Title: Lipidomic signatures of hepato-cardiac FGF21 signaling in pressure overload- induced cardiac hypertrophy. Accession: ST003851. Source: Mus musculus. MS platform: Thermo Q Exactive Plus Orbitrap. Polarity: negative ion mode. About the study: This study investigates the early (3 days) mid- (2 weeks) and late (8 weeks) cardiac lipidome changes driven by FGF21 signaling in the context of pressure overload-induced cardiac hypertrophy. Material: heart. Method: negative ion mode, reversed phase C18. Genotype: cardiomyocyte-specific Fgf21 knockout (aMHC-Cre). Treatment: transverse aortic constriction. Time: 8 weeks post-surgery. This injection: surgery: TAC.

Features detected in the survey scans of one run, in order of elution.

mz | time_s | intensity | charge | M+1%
206.8784 | 884 | 2.8e5 | - | -
165.8362 | 884 | 2.8e5 | - | -
696.6521 | 884 | 2.7e5 | 1 | 47
197.8071 | 884 | 2.6e5 | - | -
168.8351 | 884 | 2.6e5 | - | -
163.8391 | 884 | 2.5e5 | - | -
172.8291 | 884 | 2.3e5 | - | -
195.8100 | 884 | 2.1e5 | - | -
178.8554 | 884 | 2.1e5 | - | -
184.8577 | 884 | 2.1e5 | - | -
181.8562 | 884 | 2.0e5 | - | -
249.8919 | 884 | 1.9e5 | - | -
218.8752 | 884 | 1.9e5 | - | -
218.8774 | 884 | 1.8e5 | - | -
258.9009 | 884 | 1.7e5 | - | -
212.8451 | 884 | 1.7e5 | - | -
239.8682 | 884 | 1.5e5 | - | -
153.8674 | 884 | 1.4e5 | - | -
410.1626 | 884 | 1.4e5 | - | -
332.8560 | 884 | 1.3e5 | - | -
237.8675 | 884 | 1.3e5 | - | -
234.8197 | 884 | 1.3e5 | - | -
236.8686 | 884 | 1.2e5 | - | -
247.8987 | 884 | 1.2e5 | - | -
220.8725 | 884 | 1.2e5 | - | -
152.8854 | 884 | 1.2e5 | - | -
189.8605 | 884 | 1.2e5 | - | -
216.8479 | 884 | 1.1e5 | - | -
155.8644 | 884 | 1.1e5 | - | -
194.8526 | 884 | 1.1e5 | - | -
396.1469 | 884 | 1.1e5 | - | -
172.8309 | 884 | 1.1e5 | - | -
233.8694 | 884 | 7.3e4 | - | -
201.8472 | 884 | 7.0e4 | - | -
152.9101 | 884 | 6.4e4 | - | -
302.8655 | 884 | 6.3e4 | - | -
757.0522 | 884 | 6.2e4 | - | -
219.8323 | 884 | 6.0e4 | - | -
211.8494 | 884 | 3.6e5 | - | -
180.8551 | 884 | 3.4e5 | - | -
